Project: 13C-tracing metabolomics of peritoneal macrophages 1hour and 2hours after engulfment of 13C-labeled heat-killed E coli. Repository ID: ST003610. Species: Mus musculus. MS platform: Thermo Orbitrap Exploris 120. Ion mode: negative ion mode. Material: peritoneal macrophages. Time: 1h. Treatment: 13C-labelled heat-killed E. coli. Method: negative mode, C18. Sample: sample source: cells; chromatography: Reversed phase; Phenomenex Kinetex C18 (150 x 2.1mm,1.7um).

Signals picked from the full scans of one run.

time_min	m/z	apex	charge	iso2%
0.51	388.945	2.9e5	-	-
0.51	513.019	2.7e5	-	-
0.51	482.961	1.8e5	-	-
0.51	369.983	1.7e5	-	-
0.51	115.040	1.3e5	-	-
0.51	699.023	1.0e5	-	-
0.51	366.985	9.2e4	-	-
0.51	165.013	5.2e5	-	-
0.51	503.036	4.7e5	1	-
0.51	661.076	2.0e5	-	-
0.51	343.008	1.9e5	-	-
0.51	699.005	1.5e5	-	-
0.51	302.005	1.4e5	-	-
0.51	512.522	1.4e5	-	-
0.51	82.258	9.9e4	-	-
0.51	112.999	9.1e4	-	-
0.52	351.997	7.6e5	-	-
0.52	96.960	4.2e5	-	-
0.52	158.939	4.0e5	-	-
0.52	368.999	3.5e5	-	-
0.52	675.040	2.9e5	-	-
0.52	173.500	1.9e5	-	-
0.52	686.999	1.8e5	-	-
0.52	681.034	1.5e5	1	62
0.52	319.520	1.5e5	-	-
0.52	71.011	1.2e5	-	-
0.52	329.532	8.2e5	-	-
0.52	72.771	7.0e5	-	-
0.52	913.212	5.9e5	1	-
0.52	631.080	4.9e5	-	-
0.52	605.157	3.5e5	-	-
0.52	637.092	3.0e5	-	-
0.52	532.996	2.9e5	1	-
0.52	669.027	2.8e5	-	-
0.52	505.989	2.3e5	-	-
0.52	183.996	2.1e5	-	-
0.52	931.184	2.1e5	-	-
0.52	187.072	2.0e5	-	-
0.52	250.039	1.7e5	-	-
0.52	228.990	1.6e5	-	-
0.52	159.114	1.3e5	-	-
0.52	174.994	1.2e5	-	-
0.52	625.113	1.2e5	-	-
0.52	147.959	9.4e4	-	-
0.53	351.012	7.4e5	-	-
0.53	273.073	6.0e5	-	-
0.53	275.017	5.9e5	-	-
0.53	145.540	5.7e5	-	-
0.53	951.159	3.8e5	-	-
0.53	330.028	3.8e5	-	-
0.53	308.978	3.7e5	-	-
0.53	377.013	3.5e5	-	-
0.53	87.009	3.2e5	-	-
0.53	353.995	3.0e5	-	-
0.53	502.119	3.0e5	-	-
0.53	157.098	2.5e5	-	-
0.53	168.006	2.5e5	-	-
0.53	69.014	2.4e5	-	-
0.53	143.083	2.1e5	-	-
0.53	567.108	2.0e5	-	-
0.53	269.009	1.7e5	-	-
0.53	229.047	1.6e5	-	-
0.53	558.039	1.4e5	-	-
0.53	325.519	1.4e5	-	-
0.53	611.145	1.2e5	-	-
0.53	484.032	1.2e5	-	-
0.53	380.015	1.2e5	-	-
0.53	173.497	1.1e5	-	-
0.53	668.555	1.0e5	-	-
0.53	73.230	8.6e4	-	-
0.53	284.033	7.8e5	-	-
0.53	305.069	6.7e5	-	-
0.53	370.979	6.6e5	-	-
0.53	494.049	4.8e5	2	-
0.53	165.010	4.7e5	2	-
0.53	164.510	4.1e5	-	-
0.53	807.114	3.7e5	-	-
0.53	636.085	3.2e5	-	-
0.53	201.088	3.1e5	-	-
0.53	166.975	2.9e5	-	-
0.53	282.953	2.4e5	-	-
0.53	521.057	2.3e5	-	-
0.53	192.018	2.1e5	-	-
0.53	535.037	2.0e5	-	-
0.53	130.051	1.9e5	-	-
0.53	272.033	1.7e5	-	-
0.53	72.770	1.5e5	-	-
0.53	82.258	1.4e5	-	-
0.53	564.091	1.4e5	-	-
0.53	335.048	1.3e5	-	-
0.53	201.071	1.3e5	-	-
0.53	166.994	1.0e5	-	-
0.54	613.140	8.5e5	-	-
0.54	356.993	8.3e5	-	-
0.54	284.911	6.9e5	-	-
0.54	272.000	6.5e5	-	-
0.54	540.066	6.0e5	-	-
0.54	442.017	5.8e5	-	-
0.54	190.036	4.0e5	-	-
0.54	467.552	2.8e5	-	-
0.54	721.068	2.6e5	-	-
0.54	247.057	2.6e5	-	-
0.54	499.028	2.5e5	-	-
0.54	204.051	2.2e5	-	-
0.54	392.010	2.2e5	-	-
0.54	503.537	2.1e5	-	-
0.54	275.088	1.7e5	-	-
0.54	206.968	1.4e5	-	-
0.54	495.047	1.2e5	-	-
0.54	681.050	1.0e5	-	-
0.54	402.011	9.7e4	-	-
0.54	627.113	8.2e5	1	31
0.54	261.073	8.1e5	-	-
0.54	157.022	7.6e5	-	-
0.54	486.060	6.3e5	2	-
0.54	499.046	5.3e5	-	-
0.54	120.032	4.5e5	-	-
0.54	524.089	4.3e5	-	-
0.54	215.067	3.9e5	-	-
0.54	83.025	3.2e5	-	-
0.54	160.893	2.4e5	-	-
0.54	589.060	2.3e5	-	-
0.54	663.060	2.1e5	-	-
0.54	68.014	1.2e5	-	-
0.54	311.020	9.9e4	-	-
0.55	551.113	4.7e5	-	-
0.55	521.103	4.4e5	-	-
0.55	335.035	2.9e5	-	-
0.55	662.062	2.7e5	-	-
0.55	573.082	2.5e5	-	-
0.55	268.916	1.7e5	-	-
0.55	78.263	1.3e5	-	-
0.55	741.067	4.8e5	1	-
0.55	289.033	4.6e5	-	-
0.55	156.523	4.6e5	2	-
0.55	757.045	2.7e5	-	-
0.55	378.019	2.6e5	-	-
0.55	187.010	2.3e5	-	-
0.55	184.002	2.1e5	-	-
0.55	211.001	2.0e5	-	-
0.55	448.989	1.3e5	-	-
0.55	268.055	1.3e5	-	-
0.55	760.039	1.1e5	-	-
0.56	476.083	4.3e5	-	-
0.56	201.025	4.1e5	-	-
0.56	462.068	2.7e5	-	-
0.56	415.005	1.8e5	-	-
0.56	399.010	1.0e5	-	-
0.56	300.049	5.1e5	-	-
0.56	442.980	1.6e5	-	-
0.56	431.000	1.5e5	-	-
0.56	488.985	1.3e5	-	-
0.56	433.012	1.2e5	-	-
0.56	606.984	8.1e5	1	-
0.56	445.977	6.2e5	-	-
0.56	425.081	5.2e5	-	-
0.56	446.975	5.1e5	-	-
0.56	622.961	4.9e5	-	-
0.56	333.059	3.4e5	-	-
0.56	720.938	2.7e5	-	-
0.56	268.983	2.4e5	-	-
0.56	405.982	2.3e5	-	-
0.56	154.869	2.1e5	-	-
0.56	308.006	1.9e5	-	-
0.56	331.055	1.9e5	-	-
0.56	197.895	1.7e5	-	-
0.56	454.976	1.6e5	-	-
0.56	66.010	1.5e5	-	-
0.56	460.106	1.3e5	-	-
0.57	230.007	8.7e5	-	-
0.57	266.968	8.7e5	-	-
0.57	542.957	6.9e5	1	36
0.57	510.847	6.5e5	-	-
0.57	247.094	5.3e5	-	-
0.57	539.949	5.1e5	-	-
0.57	178.940	4.0e5	-	-
0.57	624.801	3.8e5	-	-
0.57	640.934	3.6e5	1	-
0.57	274.104	2.1e5	-	-
0.57	424.966	2.1e5	-	-
0.57	354.984	2.0e5	-	-
0.57	704.960	1.9e5	-	-
0.57	398.026	1.8e5	-	-
0.57	189.052	1.4e5	-	-
0.57	314.905	7.0e5	-	-
0.57	390.900	6.6e5	-	-
0.57	412.882	6.4e5	-	-
0.57	102.056	6.3e5	-	-
0.57	196.951	4.6e5	-	-
0.57	520.047	4.5e5	-	-
0.57	428.847	3.6e5	-	-
0.57	526.824	3.2e5	-	-
0.57	433.943	3.1e5	-	-
0.57	171.041	2.9e5	-	-
0.57	364.945	2.7e5	-	-
0.57	380.940	2.3e5	-	-
0.57	332.110	2.0e5	-	-
0.57	112.040	2.0e5	-	-
0.57	88.988	1.8e5	-	-
0.57	268.870	1.5e5	-	-
